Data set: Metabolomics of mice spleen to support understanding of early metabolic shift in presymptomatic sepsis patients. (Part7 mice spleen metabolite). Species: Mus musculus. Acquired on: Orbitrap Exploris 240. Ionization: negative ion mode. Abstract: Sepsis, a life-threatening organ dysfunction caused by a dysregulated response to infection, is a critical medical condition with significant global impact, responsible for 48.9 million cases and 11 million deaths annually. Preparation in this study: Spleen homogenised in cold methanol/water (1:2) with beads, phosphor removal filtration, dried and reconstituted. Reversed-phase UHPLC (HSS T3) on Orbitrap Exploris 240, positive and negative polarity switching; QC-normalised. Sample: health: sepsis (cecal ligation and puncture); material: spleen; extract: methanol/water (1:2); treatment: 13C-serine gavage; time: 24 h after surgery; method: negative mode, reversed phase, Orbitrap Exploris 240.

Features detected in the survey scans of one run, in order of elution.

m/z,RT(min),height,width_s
478.215,7.00,2.9e5,4
76.278,7.00,2.6e5,3
432.136,7.00,2.4e5,3
431.128,7.00,2.4e5,3
487.162,7.00,2.3e5,3
468.113,7.00,2.3e5,3
471.168,7.00,2.2e5,3
488.170,7.00,2.1e5,3
478.142,7.00,2.0e5,3
396.159,7.00,1.9e5,3
739.405,7.00,1.8e5,3
510.152,7.00,1.8e5,3
395.151,7.00,1.7e5,5
427.218,7.00,1.6e5,3
398.159,7.00,1.6e5,3
437.163,7.00,1.5e5,3
556.159,7.00,1.3e5,3
775.384,7.00,1.2e5,3
506.230,7.00,9.3e4,3
693.398,7.00,9.1e4,3
480.139,7.00,8.7e4,3
529.173,7.00,8.2e4,3
127.076,7.00,7.8e4,3
588.095,7.00,7.6e4,3
491.119,7.00,7.2e4,3
634.101,7.00,6.5e4,3
434.132,7.00,6.5e4,3
196.025,7.00,6.4e4,3
350.151,7.01,2.7e5,3
770.368,7.01,2.0e5,3
199.043,7.01,9.8e4,3
397.246,7.01,8.0e4,5
102.949,7.02,3.3e5,11
244.985,7.02,2.7e5,4
458.212,7.02,1.7e5,5
143.071,7.02,1.3e5,3
180.989,7.02,1.3e5,4
380.196,7.02,8.0e4,3
719.472,7.02,6.9e4,3
137.024,7.02,6.6e4,3
376.224,7.04,2.1e5,5
374.211,7.04,1.1e5,3
734.850,7.04,1.0e5,3
303.102,7.04,9.1e4,3
488.205,7.04,6.5e4,3
591.208,7.05,1.9e5,4
477.215,7.05,1.3e5,4
274.112,7.05,1.2e5,3
540.210,7.05,9.2e4,3
490.218,7.05,7.5e4,4
225.008,7.05,6.8e4,5
387.941,7.05,6.7e4,3
557.331,7.06,2.6e5,3
157.087,7.06,6.4e4,3
479.201,7.06,6.4e4,3
334.036,7.06,6.1e4,3
182.989,7.07,8.3e4,9
285.080,7.07,7.0e4,3
487.306,7.07,6.4e4,3
441.308,7.08,4.7e5,3
555.302,7.08,1.8e5,3
879.964,7.08,1.0e5,3
356.255,7.09,2.9e5,5
690.276,7.09,1.6e5,3
596.292,7.09,1.5e5,3
470.249,7.09,1.4e5,5
230.986,7.09,9.7e4,3
518.276,7.09,8.8e4,3
545.295,7.09,8.5e4,3
639.279,7.09,7.4e4,3
576.283,7.09,7.4e4,3
227.093,7.10,2.3e5,3
261.134,7.10,1.8e5,4
702.348,7.11,4.8e5,3
271.166,7.11,1.6e5,3
776.893,7.11,1.4e5,3
213.015,7.15,6.2e4,3
372.214,7.16,4.2e5,3
486.207,7.16,2.8e5,3
239.093,7.18,2.6e5,3
376.224,7.18,1.8e5,3
490.217,7.18,8.3e4,3
119.908,7.19,1.6e5,20
243.890,7.19,1.2e5,21
238.875,7.19,8.1e4,21
398.191,7.19,6.2e4,3
125.873,7.20,4.9e5,21
253.919,7.20,1.4e5,23
123.902,7.20,9.3e4,24
203.886,7.20,7.6e4,19
157.900,7.20,6.6e4,18
127.870,7.21,3.0e5,21
132.868,7.21,1.5e5,26
134.865,7.21,1.0e5,22
248.904,7.21,9.1e4,22
158.908,7.21,6.5e4,21
730.345,7.21,6.3e4,3
129.867,7.21,6.1e4,17
215.869,7.22,5.0e5,19
217.866,7.22,3.4e5,19
